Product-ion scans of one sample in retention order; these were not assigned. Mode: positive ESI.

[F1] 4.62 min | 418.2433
MZ | Int.
:-: | :-:
401.2843 | 59
387.3300 | 44
363.1418 | 53
352.9232 | 46
331.1875 | 52
274.2962 | 43
223.0416 | 46
203.9961 | 42
163.0464 | 43
137.0957 | 58
133.1029 | 49
131.1724 | 46
124.0836 | 50
123.0801 | 100
113.0016 | 47
109.1010 | 97
99.9341 | 44
99.0439 | 68
97.0644 | 59

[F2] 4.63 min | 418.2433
MZ | Int.
:-: | :-:
402.1907 | 48
401.2439 | 100
391.4213 | 7
384.3054 | 9
383.3307 | 15
377.3523 | 5
375.3038 | 8
373.3929 | 9
363.1695 | 3
361.2197 | 6
360.4364 | 4
359.2182 | 20
357.3689 | 5
345.3129 | 4
342.1378 | 5
331.2165 | 4
319.2395 | 9
305.1093 | 5
299.2765 | 4
293.2695 | 4
275.3208 | 6
261.2267 | 4
251.1535 | 4
235.2746 | 3
195.1412 | 4
191.1899 | 3
123.1045 | 8
99.1173 | 5

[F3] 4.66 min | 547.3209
MZ | Int.
:-: | :-:
538.5728 | 14
530.3492 | 87
529.2556 | 100
515.4187 | 7
512.4742 | 24
511.4723 | 17
503.4139 | 11
501.3232 | 8
489.3296 | 25
487.2433 | 31
473.3404 | 12
471.3921 | 9
459.2111 | 23
449.2416 | 8
447.2901 | 8
433.3634 | 9
427.1257 | 8
417.2617 | 51
377.3453 | 7
373.2805 | 7
369.2831 | 7
361.3369 | 8
359.3192 | 8
357.3271 | 12
355.2503 | 7
289.3157 | 7
223.1750 | 7
123.1356 | 9

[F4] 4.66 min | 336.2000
MZ | Int.
:-: | :-:
318.2067 | 100
284.7468 | 14
276.1656 | 17
248.2087 | 16
222.1489 | 52
218.1532 | 30
211.8827 | 14
204.1386 | 34
201.1824 | 15
178.1201 | 17
167.8503 | 15
164.1074 | 34
138.0919 | 20
137.0964 | 30
131.0704 | 22
127.9918 | 16
123.0803 | 39
111.0794 | 17
98.9154 | 14

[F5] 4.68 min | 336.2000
MZ | Int.
:-: | :-:
319.2377 | 41
318.1960 | 100
301.1951 | 7
300.3634 | 11
278.2884 | 15
277.3349 | 6
276.2005 | 11
273.0508 | 4
269.1458 | 9
248.2328 | 5
241.0685 | 4
224.1587 | 4
222.1430 | 12
206.1748 | 4
204.2365 | 7
195.1768 | 4
185.1777 | 5
164.1546 | 4
141.1178 | 5
138.0726 | 4
137.1314 | 4
123.0656 | 6
115.1193 | 6
112.9588 | 11
109.1482 | 5
101.1272 | 8
99.0092 | 7
97.0822 | 10

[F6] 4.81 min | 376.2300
MZ | Int.
:-: | :-:
359.1766 | 100
358.3257 | 29
357.3228 | 6
341.1469 | 42
340.0377 | 5
316.2681 | 6
313.1296 | 4
301.2038 | 5
299.1229 | 7
246.1950 | 4
241.1380 | 3
227.1600 | 4
183.1138 | 5
171.1105 | 10
169.1487 | 7
157.0281 | 60
155.1070 | 4
141.1112 | 5
137.1348 | 3
125.1428 | 3
123.0375 | 9
115.0540 | 8
112.9761 | 12
111.1309 | 9
109.1042 | 6
101.0801 | 5
99.0426 | 44
97.0535 | 13

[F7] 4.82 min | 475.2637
MZ | Int.
:-: | :-:
459.2789 | 100
458.3191 | 19
457.2892 | 7
441.2465 | 16
440.4991 | 4
425.3694 | 3
416.3177 | 3
413.2468 | 3
401.0455 | 5
399.2503 | 8
346.2163 | 15
329.0654 | 4
215.1780 | 3
181.1049 | 4
169.0690 | 4
157.0666 | 8
153.0533 | 4
141.0487 | 4
137.0344 | 4
123.1117 | 10
115.0565 | 3
113.0608 | 8
111.1464 | 5

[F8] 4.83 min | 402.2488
MZ | Int.
:-: | :-:
386.1921 | 68
385.3040 | 100
384.3060 | 10
375.4175 | 7
368.1846 | 11
367.3321 | 7
361.2401 | 16
359.2801 | 12
357.3394 | 12
345.1792 | 13
343.2509 | 20
329.2017 | 69
327.1882 | 5
326.3159 | 7
315.1715 | 5
305.1429 | 5
289.2913 | 5
285.2157 | 4
284.3035 | 6
283.2509 | 13
275.1763 | 5
269.1983 | 5
255.1833 | 12
249.1898 | 6
233.1476 | 6
211.1633 | 6
137.1598 | 4
123.1446 | 7

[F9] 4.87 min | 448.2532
MZ | Int.
:-: | :-:
431.2116 | 100
430.3692 | 39
429.3873 | 10
413.2583 | 30
403.3140 | 10
397.2768 | 8
388.2372 | 6
381.2714 | 7
371.0237 | 13
318.1666 | 35
301.1938 | 7
229.0948 | 6
204.0911 | 12
187.1151 | 9
171.1314 | 6
169.0717 | 29
165.1380 | 7
157.0347 | 17
141.1233 | 9
125.0462 | 7
123.1047 | 15
115.0614 | 17
113.0897 | 16
111.0731 | 9
109.1429 | 15
101.1027 | 6
99.0251 | 17
97.0723 | 11

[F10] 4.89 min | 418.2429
MZ | Int.
:-: | :-:
402.2740 | 41
401.2541 | 100
391.3051 | 4
384.2839 | 9
383.2833 | 16
377.3019 | 5
375.3109 | 7
373.3976 | 8
363.1189 | 8
361.3067 | 9
359.1761 | 13
357.4096 | 3
342.2304 | 7
331.3942 | 5
305.1708 | 3
289.1609 | 5
277.1931 | 5
275.0811 | 4
249.1477 | 4
247.2350 | 3
239.2573 | 4
195.1931 | 4
191.2110 | 5
137.1740 | 3
127.1232 | 4
123.1166 | 4
109.0708 | 3
99.1097 | 4

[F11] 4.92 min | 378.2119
MZ | Int.
:-: | :-:
361.1831 | 92
360.3396 | 97
359.3979 | 21
343.2332 | 30
320.3204 | 13
318.0692 | 29
311.2571 | 12
290.2993 | 9
287.2428 | 10
248.1411 | 60
231.2208 | 21
203.1495 | 12
191.1804 | 21
181.2306 | 11
173.0808 | 10
159.1764 | 14
157.1245 | 65
155.1722 | 12
143.0983 | 11
142.1334 | 16
141.1740 | 47
125.1642 | 19
123.1112 | 50
115.1390 | 87
113.1254 | 70
111.0744 | 48
109.0852 | 15
99.0623 | 100

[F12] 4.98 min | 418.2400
MZ | Int.
:-: | :-:
401.2156 | 100
400.4238 | 31
399.3875 | 4
383.2776 | 24
373.2531 | 7
367.3541 | 4
358.3350 | 8
355.1858 | 4
343.1033 | 5
341.2622 | 17
288.1047 | 4
213.2238 | 4
171.1686 | 3
169.1501 | 4
167.0924 | 4
156.9492 | 12
155.0654 | 4
153.1363 | 5
149.1914 | 4
141.1436 | 4
139.1807 | 6
137.1139 | 4
127.0944 | 3
125.1431 | 5
123.1315 | 11
113.0307 | 8
109.1488 | 4
99.0233 | 16

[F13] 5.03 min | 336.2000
MZ | Int.
:-: | :-:
319.1636 | 49
318.2737 | 100
301.3505 | 10
300.2844 | 18
292.2614 | 6
290.2913 | 10
278.2434 | 10
277.2302 | 7
276.1192 | 22
222.1895 | 17
220.1791 | 4
209.2373 | 5
206.1901 | 10
204.1291 | 4
180.2160 | 4
179.1747 | 4
169.1203 | 8
164.1673 | 16
158.9675 | 5
157.1235 | 4
141.1177 | 8
137.1590 | 5
124.1032 | 4
123.1121 | 9
115.1335 | 9
109.1489 | 4
101.1106 | 8
99.1035 | 6

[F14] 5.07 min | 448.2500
MZ | Int.
:-: | :-:
448.2558 | 37
431.1970 | 100
430.3378 | 35
429.3902 | 11
413.2559 | 32
397.3193 | 6
388.2179 | 7
381.3091 | 9
371.1880 | 12
318.1733 | 40
300.9035 | 5
204.2298 | 11
171.1115 | 6
169.0914 | 25
165.1569 | 5
157.1106 | 14
141.1248 | 9
137.1402 | 6
127.0736 | 5
125.0470 | 7
123.0824 | 11
115.0110 | 18
113.1280 | 11
111.0708 | 9
109.0395 | 16
101.0465 | 9
99.0422 | 13
97.0273 | 11

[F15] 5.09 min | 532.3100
MZ | Int.
:-: | :-:
524.9437 | 55
516.3008 | 52
515.3817 | 100
498.3729 | 18
497.2422 | 15
489.4164 | 10
475.3606 | 20
473.2257 | 30
471.5233 | 10
459.3687 | 8
457.2818 | 8
456.3977 | 6
445.3105 | 9
435.2903 | 7
433.0930 | 5
419.2872 | 5
403.2387 | 26
379.2982 | 5
363.2917 | 6
360.2894 | 5
357.3267 | 5
347.2546 | 8
343.2827 | 9
329.2696 | 5
327.2314 | 9
197.2188 | 5
153.1069 | 5
123.1633 | 5

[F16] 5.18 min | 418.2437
MZ | Int.
:-: | :-:
402.2374 | 39
401.2868 | 100
391.3163 | 4
384.2443 | 13
383.3575 | 14
377.3021 | 6
375.3661 | 7
373.3775 | 8
363.1775 | 12
361.2125 | 13
359.1434 | 19
357.2585 | 6
342.2444 | 3
337.2714 | 4
331.2654 | 8
321.2279 | 4
305.2264 | 5
293.2643 | 4
291.1368 | 4
289.3028 | 5
275.1942 | 9
271.0895 | 4
265.1509 | 3
249.1614 | 4
235.2266 | 5
177.1583 | 3
127.1688 | 7
123.1599 | 6

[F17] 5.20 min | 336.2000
MZ | Int.
:-: | :-:
319.1364 | 38
318.2388 | 100
301.2675 | 6
300.2349 | 13
294.3392 | 6
290.3549 | 3
285.1180 | 5
278.2616 | 10
276.1446 | 7
273.2205 | 5
269.2120 | 4
248.1781 | 4
247.2455 | 4
236.1889 | 4
222.2473 | 12
206.2354 | 7
201.1782 | 4
189.1282 | 4
168.9803 | 4
164.1327 | 4
157.1730 | 3
151.1956 | 4
138.1220 | 6
123.1207 | 10
115.0709 | 11
109.1418 | 5
97.1187 | 7
95.1145 | 3

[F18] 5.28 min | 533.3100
MZ | Int.
:-: | :-:
527.5137 | 6
524.9089 | 57
521.7862 | 6
516.3885 | 52
515.4508 | 100
514.7581 | 20
498.3251 | 28
497.3650 | 15
489.4779 | 13
487.3838 | 10
475.3336 | 20
474.0498 | 6
473.2575 | 31
471.4033 | 9
459.3610 | 10
457.4557 | 10
456.5450 | 6
445.4199 | 18
435.2328 | 7
433.2478 | 9
403.3202 | 28
375.3073 | 6
345.3163 | 11
343.2694 | 12
329.2881 | 7
255.1760 | 6
179.1546 | 6
123.1424 | 6

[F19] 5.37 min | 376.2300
MZ | Int.
:-: | :-:
359.2236 | 100
358.3858 | 31
357.2726 | 6
341.2743 | 30
325.2439 | 3
316.2816 | 3
313.2651 | 4
299.2204 | 6
246.2006 | 3
171.1298 | 4
169.0163 | 9
157.0842 | 51
155.1067 | 3
141.0578 | 5
139.0386 | 4
127.0237 | 4
125.1257 | 4
123.0721 | 10
115.1165 | 7
113.0515 | 9
111.0473 | 6
109.1303 | 4
101.0900 | 4
99.0052 | 35
97.1136 | 11

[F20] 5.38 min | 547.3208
MZ | Int.
:-: | :-:
538.5309 | 6
530.3196 | 54
529.4082 | 100
528.7893 | 14
512.2917 | 18
511.3713 | 12
503.4167 | 7
501.4834 | 7
489.3216 | 15
487.2522 | 17
486.5758 | 6
485.3971 | 6
473.2137 | 5
471.3746 | 6
470.3432 | 6
459.2983 | 12
449.1897 | 5
445.4139 | 5
433.2855 | 7
427.2413 | 5
417.3031 | 25
399.2688 | 6
374.2485 | 5
361.1838 | 5
287.2385 | 5
271.1841 | 6
269.2173 | 6
123.1121 | 6

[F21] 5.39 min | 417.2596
MZ | Int.
:-: | :-:
401.2032 | 100
383.2308 | 22
367.1979 | 5
358.2546 | 7
355.3488 | 4
343.1910 | 4
341.2508 | 12
288.2604 | 5
169.0625 | 4
157.0448 | 6
153.1623 | 4
141.1369 | 6
136.9909 | 5
125.1237 | 5
123.1330 | 8
113.1310 | 6
111.1149 | 5
109.1380 | 3
99.0608 | 14
97.1169 | 5

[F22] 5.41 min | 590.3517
MZ | Int.
:-: | :-:
582.3059 | 6
574.4092 | 65
573.3217 | 100
561.3452 | 9
556.4751 | 15
555.6260 | 9
547.4009 | 11
545.3098 | 7
533.2416 | 18
531.2687 | 37
529.3763 | 6
517.2852 | 10
515.3869 | 7
503.5280 | 13
493.3008 | 6
477.3763 | 9
461.3595 | 36
459.4484 | 7
421.2785 | 6
419.2606 | 6
417.3596 | 7
405.3834 | 7
403.3100 | 8
401.3944 | 7
347.2605 | 9
289.2819 | 7
273.2317 | 8
257.2771 | 6

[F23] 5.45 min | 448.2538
MZ | Int.
:-: | :-:
431.2435 | 100
430.3700 | 42
429.4364 | 15
413.2619 | 32
403.3211 | 9
397.3255 | 6
388.1406 | 7
381.3342 | 7
371.3255 | 11
318.2198 | 46
301.1641 | 6
243.0558 | 8
204.2264 | 11
187.1679 | 8
169.1279 | 32
157.0423 | 21
143.1023 | 6
141.1055 | 15
139.0839 | 7
125.0623 | 9
123.1149 | 14
115.0452 | 18
113.0505 | 14
111.0515 | 8
109.0539 | 13
101.1168 | 9
99.0601 | 21
97.0558 | 15

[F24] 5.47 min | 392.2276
MZ | Int.
:-: | :-:
384.0719 | 8
375.1570 | 100
374.2759 | 80
373.4214 | 11
357.2141 | 34
356.3075 | 11
341.2853 | 14
332.1801 | 11
329.2704 | 10
304.2622 | 6
280.2377 | 6
262.1367 | 13
171.0883 | 6
169.0258 | 6
156.9532 | 21
153.0928 | 7
148.9999 | 16
141.1137 | 6
137.1161 | 6
131.1404 | 6
127.0823 | 8
115.1066 | 17
113.0911 | 21
111.0665 | 12
109.1398 | 10
99.0362 | 24
97.0383 | 17
95.1095 | 7

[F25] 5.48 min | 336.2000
MZ | Int.
:-: | :-:
319.1454 | 34
318.2349 | 100
317.3085 | 7
305.7438 | 6
301.1774 | 4
300.3133 | 14
294.2798 | 9
290.1472 | 12
285.3291 | 7
278.1777 | 15
276.1756 | 16
269.1458 | 5
258.1616 | 5
248.2717 | 9
247.3027 | 6
222.1517 | 10
185.0993 | 6
179.2279 | 5
164.1521 | 8
157.0233 | 4
138.1595 | 5
124.1207 | 8
123.1398 | 12
115.0825 | 8
113.0287 | 6
101.0395 | 10
99.0315 | 11
85.1162 | 7

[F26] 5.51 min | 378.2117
MZ | Int.
:-: | :-:
361.2473 | 91
360.3241 | 100
359.3921 | 22
343.2067 | 11
342.3291 | 14
332.0630 | 11
319.3256 | 8
318.1386 | 31
311.2233 | 10
290.3383 | 7
248.2191 | 55
231.1603 | 21
220.2702 | 7
171.1935 | 12
169.1857 | 9
159.1492 | 9
157.0787 | 57
155.0355 | 17
153.1097 | 6
142.1443 | 11
141.1115 | 38
139.1519 | 7
125.1400 | 13
115.0502 | 49
113.1322 | 47
101.1380 | 45
99.0409 | 74
95.1199 | 29

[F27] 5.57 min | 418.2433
MZ | Int.
:-: | :-:
402.1934 | 39
401.2949 | 100
391.2846 | 4
384.3011 | 9
383.3676 | 11
377.0743 | 5
375.2019 | 9
373.3828 | 10
363.2593 | 21
361.3025 | 10
359.2079 | 21
357.3282 | 4
345.3851 | 7
343.3633 | 4
342.2576 | 4
331.2801 | 9
319.2106 | 6
305.3037 | 4
289.1901 | 8
281.2642 | 4
275.1711 | 8
265.3251 | 4
263.2597 | 4
255.0665 | 4
233.0605 | 3
207.2238 | 4
137.1230 | 5
123.0800 | 7

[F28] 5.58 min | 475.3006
MZ | Int.
:-: | :-:
459.2572 | 100
458.4713 | 23
457.4372 | 11
441.2275 | 18
440.5341 | 4
431.3502 | 3
425.3077 | 3
420.2793 | 15
419.4741 | 3
416.2845 | 4
401.2268 | 4
399.2661 | 10
346.3047 | 10
215.1090 | 5
157.0215 | 9
137.0668 | 3
122.9954 | 8
115.0752 | 3
113.0548 | 9
111.0626 | 5
99.0616 | 4

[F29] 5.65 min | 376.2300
MZ | Int.
:-: | :-:
359.1930 | 100
358.3182 | 29
357.3096 | 8
341.1259 | 42
331.2616 | 3
330.2658 | 4
316.1591 | 6
313.1918 | 5
309.3085 | 4
301.1501 | 5
299.2217 | 7
246.2271 | 5
229.0797 | 3
215.2185 | 3
171.0553 | 4
169.1297 | 6
167.1818 | 3
157.0460 | 56
141.1062 | 5
127.0735 | 4
125.1115 | 4
123.0178 | 7
113.1051 | 10
111.0838 | 8
109.0586 | 7
101.1287 | 3
99.0674 | 35
97.0731 | 12

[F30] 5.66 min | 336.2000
MZ | Int.
:-: | :-:
319.2398 | 46
318.2382 | 100
301.2497 | 5
300.1040 | 6
292.3588 | 4
290.2947 | 5
278.2852 | 9
276.2065 | 14
274.2334 | 6
248.1869 | 11
224.2000 | 5
222.2147 | 11
218.2414 | 5
206.0621 | 9
178.1929 | 7
165.0768 | 4
159.1312 | 5
157.0929 | 6
137.1398 | 6
124.1354 | 6
123.1498 | 14
115.1197 | 7
113.1433 | 6
111.1300 | 10
109.1190 | 4
101.1185 | 7
99.0719 | 7
97.1311 | 9

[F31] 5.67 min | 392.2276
MZ | Int.
:-: | :-:
375.2023 | 100
374.3200 | 92
373.4105 | 25
357.2574 | 29
356.3638 | 10
348.1754 | 7
341.2187 | 9
333.2561 | 6
332.1396 | 12
329.3484 | 11
280.1138 | 7
262.1582 | 8
171.0595 | 7
169.0828 | 11
157.0550 | 30
150.1339 | 7
149.1713 | 8
141.1657 | 9
126.9972 | 10
125.1006 | 8
123.0714 | 12
115.0794 | 16
113.1391 | 22
111.1415 | 12
101.0981 | 8
99.0439 | 29
97.0459 | 18
95.1062 | 7

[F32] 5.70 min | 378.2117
MZ | Int.
:-: | :-:
361.1774 | 100
360.2479 | 87
342.3389 | 15
336.2123 | 11
332.3423 | 11
318.2359 | 29
311.2614 | 14
304.0663 | 9
290.2897 | 13
289.3558 | 10
248.1681 | 59
231.1589 | 18
191.1466 | 12
171.2136 | 15
157.0394 | 45
155.1984 | 14
142.1646 | 12
141.1255 | 27
137.1439 | 14
123.1255 | 28
115.1283 | 48
113.1143 | 36
111.0935 | 25
101.1352 | 32
99.1305 | 54
97.1280 | 53
95.0991 | 21
85.1028 | 13

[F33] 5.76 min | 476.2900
MZ | Int.
:-: | :-:
459.2997 | 100
458.5245 | 27
457.4541 | 13
441.2479 | 16
431.4151 | 3
425.3621 | 5
420.2913 | 24
419.2646 | 8
417.4243 | 3
416.2874 | 7
409.3468 | 3
401.2104 | 3
399.1230 | 8
346.2625 | 14
329.2046 | 4
215.1351 | 4
181.1455 | 4
169.1453 | 4
157.0901 | 9
141.0382 | 5
139.0724 | 3
137.1553 | 4
123.0878 | 9
113.0530 | 11
99.1147 | 4

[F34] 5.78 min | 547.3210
MZ | Int.
:-: | :-:
538.9232 | 6
538.1852 | 5
530.2899 | 66
529.3012 | 100
512.4267 | 14
511.5982 | 13
503.4195 | 11
501.3860 | 9
496.3035 | 5
489.2885 | 10
487.2761 | 24
475.3161 | 5
473.2420 | 7
471.4329 | 6
459.3715 | 12
447.2669 | 6
417.2400 | 21
415.2901 | 4
405.4798 | 4
403.2626 | 5
374.2790 | 6
363.2799 | 5
362.1996 | 4
361.3065 | 5
359.2385 | 4
357.1712 | 4
181.1411 | 4
123.0368 | 5

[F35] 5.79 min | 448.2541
MZ | Int.
:-: | :-:
431.2156 | 100
430.3352 | 46
429.3745 | 17
413.2338 | 28
403.3257 | 14
381.3065 | 12
371.2956 | 12
318.1929 | 37
301.1331 | 9
243.1853 | 6
229.1368 | 7
204.1864 | 11
187.1561 | 6
171.1026 | 6
169.1023 | 31
157.1174 | 17
141.0644 | 12
137.1121 | 7
127.1434 | 7
125.1469 | 10
123.1187 | 13
115.0916 | 16
113.1291 | 12
111.0104 | 7
109.1344 | 13
101.1378 | 11
99.0122 | 17
97.0580 | 14

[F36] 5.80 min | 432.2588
MZ | Int.
:-: | :-:
415.2904 | 100
397.2377 | 12
381.2822 | 5
355.3398 | 4
302.3051 | 6
171.1258 | 5
157.0886 | 4
112.9731 | 6
99.1054 | 4

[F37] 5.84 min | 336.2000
MZ | Int.
:-: | :-:
319.1375 | 31
318.2435 | 100
308.2808 | 6
301.3183 | 4
300.3459 | 8
292.2699 | 3
278.2656 | 12
277.1203 | 6
276.1768 | 13
254.2949 | 4
248.2889 | 5
222.0646 | 12
218.2256 | 4
204.0068 | 6
179.2242 | 3
178.1824 | 6
164.2119 | 6
139.0938 | 4
138.1306 | 4
137.1274 | 7
131.0810 | 3
124.1314 | 3
123.1391 | 11
115.1211 | 6
111.1210 | 7
97.0930 | 4

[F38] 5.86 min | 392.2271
MZ | Int.
:-: | :-:
375.1989 | 100
374.3173 | 96
373.3527 | 23
357.1958 | 31
356.3885 | 11
346.2687 | 9
341.2455 | 11
334.3975 | 10
332.2107 | 10
329.2428 | 11
315.3598 | 7
280.1964 | 7
262.1752 | 8
171.1066 | 12
169.1141 | 10
157.0743 | 30
153.1673 | 7
149.1970 | 10
139.1112 | 8
127.1173 | 10
125.1586 | 8
123.1181 | 15
115.0639 | 17
113.1015 | 24
109.1340 | 10
101.1211 | 12
99.0564 | 28
97.0598 | 19

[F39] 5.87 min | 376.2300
MZ | Int.
:-: | :-:
359.9503 | 4
359.1639 | 100
358.3165 | 27
341.0896 | 38
325.2191 | 4
317.3114 | 3
316.2910 | 6
301.0801 | 4
299.2115 | 8
246.1914 | 3
229.2000 | 5
227.2184 | 3
171.1614 | 5
169.1130 | 9
156.9843 | 51
155.1476 | 5
141.1307 | 5
127.1192 | 3
125.0950 | 5
123.1064 | 9
115.1356 | 6
113.1204 | 11
111.0481 | 9
109.0571 | 6
101.0810 | 5
99.0289 | 34
97.0547 | 12

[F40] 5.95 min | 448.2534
MZ | Int.
:-: | :-:
431.2209 | 100
430.3235 | 31
429.3708 | 15
413.2351 | 26
412.4250 | 7
404.3475 | 6
403.3121 | 12
397.3299 | 8
381.2192 | 9
371.2496 | 10
318.1700 | 34
301.1743 | 7
243.1563 | 6
204.2007 | 7
187.0083 | 9
183.0551 | 5
169.0683 | 27
157.0305 | 14
141.0978 | 10
137.0707 | 6
123.1085 | 13
115.1130 | 17
113.0344 | 13
111.0906 | 8
109.1369 | 17
101.1042 | 8
99.1091 | 16
97.0743 | 14

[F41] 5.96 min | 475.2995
MZ | Int.
:-: | :-:
459.2460 | 100
458.4125 | 26
457.3598 | 12
441.1145 | 22
425.2668 | 4
420.2429 | 32
419.2344 | 10
416.1873 | 6
401.1515 | 4
399.2621 | 7
346.2043 | 13
271.1595 | 3
215.1617 | 4
181.1899 | 7
171.0596 | 3
169.1643 | 4
157.0070 | 7
153.0542 | 3
137.1232 | 3
123.0897 | 8
113.0460 | 10
111.1172 | 7
101.0066 | 3
99.0041 | 6

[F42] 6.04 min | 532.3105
MZ | Int.
:-: | :-:
524.9166 | 46
522.0892 | 7
516.3511 | 58
515.4182 | 100
498.3034 | 14
497.3334 | 13
489.2963 | 7
487.3870 | 11
475.2424 | 27
473.9913 | 5
473.2596 | 32
471.4936 | 9
459.3475 | 8
457.2363 | 6
456.2971 | 10
445.3811 | 10
433.3465 | 9
429.3279 | 5
419.2090 | 6
417.3148 | 7
403.3472 | 22
361.2286 | 6
360.2026 | 8
359.2211 | 5
345.2098 | 7
343.2561 | 7
271.2131 | 6
245.1283 | 7

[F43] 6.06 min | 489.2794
MZ | Int.
:-: | :-:
471.3891 | 56
471.3446 | 47
452.1617 | 45
446.8208 | 51
446.1885 | 44
401.3099 | 51
397.3976 | 45
209.0373 | 47
200.2176 | 47
165.0907 | 58
149.1320 | 60
137.1335 | 68
137.0957 | 71
133.0860 | 82
123.1171 | 52
123.0803 | 81
123.0417 | 92
113.0596 | 100
109.1010 | 75
109.0647 | 91
107.0850 | 42
104.1423 | 45
101.9673 | 44
99.0437 | 99
97.0642 | 63
95.0856 | 59

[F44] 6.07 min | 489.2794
MZ | Int.
:-: | :-:
480.8564 | 41
472.3079 | 56
471.3776 | 100
470.6705 | 11
454.2832 | 15
453.4223 | 20
447.4122 | 4
445.3353 | 8
443.3932 | 11
431.2959 | 13
429.2968 | 17
427.3960 | 4
412.3338 | 5
401.3134 | 16
389.3208 | 7
375.2904 | 4
373.2822 | 4
359.2762 | 12
319.2342 | 4
299.2711 | 5
297.2914 | 4
283.1657 | 4
271.2349 | 4
270.1690 | 4
235.2204 | 4
213.0859 | 4
209.2240 | 4
123.0990 | 6

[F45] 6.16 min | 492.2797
MZ | Int.
:-: | :-:
492.2731 | 100
483.8324 | 6
475.2280 | 54
474.3577 | 65
473.3862 | 25
457.3134 | 15
456.3918 | 9
455.5381 | 5
445.3388 | 5
432.2733 | 19
425.3238 | 6
417.2462 | 7
415.1978 | 9
404.2793 | 5
403.2860 | 5
362.2296 | 33
319.3212 | 7
248.0931 | 9
181.1350 | 6
157.0833 | 13
141.0867 | 7
137.0329 | 5
131.1118 | 7
125.0135 | 5
123.0342 | 19
115.1382 | 8
113.0415 | 9
111.1212 | 7

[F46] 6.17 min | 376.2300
MZ | Int.
:-: | :-:
376.2319 | 38
359.1495 | 100
358.2792 | 27
357.2532 | 6
348.3622 | 4
341.2674 | 32
331.1971 | 4
325.1821 | 3
316.2903 | 5
301.1992 | 5
299.1328 | 6
271.2575 | 3
246.2101 | 4
183.1459 | 4
169.0396 | 9
167.0804 | 3
157.0565 | 51
141.1107 | 7
127.0157 | 5
125.0422 | 7
123.1317 | 8
115.1368 | 6
113.0408 | 15
111.0805 | 6
109.0317 | 6
101.0453 | 4
99.0195 | 33
97.1037 | 11

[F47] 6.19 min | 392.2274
MZ | Int.
:-: | :-:
375.1888 | 85
374.3116 | 100
373.3562 | 22
357.1737 | 27
356.3083 | 16
346.3808 | 10
341.1861 | 10
334.2814 | 8
332.3285 | 14
331.3551 | 7
329.2126 | 9
315.2295 | 8
280.2012 | 9
279.1924 | 7
262.1900 | 8
171.1403 | 7
157.1646 | 21
149.0284 | 16
141.0638 | 9
127.1328 | 11
125.1677 | 12
123.1459 | 8
115.0334 | 10
113.0787 | 28
111.0794 | 10
109.0501 | 8
99.0617 | 22
97.0507 | 15

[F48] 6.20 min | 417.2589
MZ | Int.
:-: | :-:
401.2249 | 100
400.3811 | 39
399.4065 | 8
383.2978 | 25
373.3904 | 4
367.1674 | 3
359.3184 | 4
358.3071 | 6
355.2964 | 7
341.2973 | 12
323.2736 | 3
288.2596 | 5
227.1620 | 4
215.2084 | 3
181.1918 | 4
171.1861 | 3
169.1296 | 4
157.1390 | 12
153.1496 | 4
141.1407 | 5
139.0948 | 4
137.1383 | 4
127.0993 | 3
123.0723 | 11
113.1292 | 9
111.1312 | 6
99.0850 | 23
97.0572 | 8

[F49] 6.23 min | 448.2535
MZ | Int.
:-: | :-:
431.2316 | 100
430.4042 | 63
429.4781 | 21
413.2372 | 27
403.3182 | 17
397.3270 | 8
388.1064 | 7
381.2443 | 8
371.2683 | 14
318.1797 | 52
301.2180 | 8
290.1653 | 11
229.1087 | 9
204.0753 | 13
187.0606 | 11
169.0985 | 38
157.0827 | 18
155.1308 | 7
139.0963 | 7
137.1232 | 9
127.0885 | 7
123.1131 | 21
115.0093 | 17
113.0637 | 16
109.0931 | 17
101.1076 | 10
99.0299 | 22
97.1296 | 15

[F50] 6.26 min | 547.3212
MZ | Int.
:-: | :-:
538.9373 | 4
538.1221 | 6
536.1935 | 4
530.3035 | 63
529.3019 | 100
519.4960 | 4
512.2864 | 14
511.4269 | 12
503.4294 | 7
501.3322 | 8
489.2462 | 13
487.1437 | 17
485.4553 | 5
483.3411 | 5
473.2079 | 4
459.2713 | 8
447.1759 | 7
431.0537 | 5
417.1923 | 21
389.1743 | 3
374.2639 | 3
359.2038 | 3
355.2740 | 4
343.2113 | 4
303.2713 | 5

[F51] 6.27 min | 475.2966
MZ | Int.
:-: | :-:
459.2594 | 100
458.4519 | 20
457.4374 | 15
441.0717 | 21
431.3282 | 3
425.2888 | 6
420.2316 | 50
419.1615 | 17
416.2808 | 4
413.2818 | 4
401.2402 | 5
399.2865 | 9
364.2332 | 4
346.2376 | 10
215.1675 | 6
181.2253 | 4
157.0302 | 8
141.1765 | 3
137.1107 | 4
123.1018 | 10
115.0564 | 4
113.0257 | 10
111.1321 | 5
99.0374 | 4

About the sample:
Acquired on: LTQ Velos ETD
Sample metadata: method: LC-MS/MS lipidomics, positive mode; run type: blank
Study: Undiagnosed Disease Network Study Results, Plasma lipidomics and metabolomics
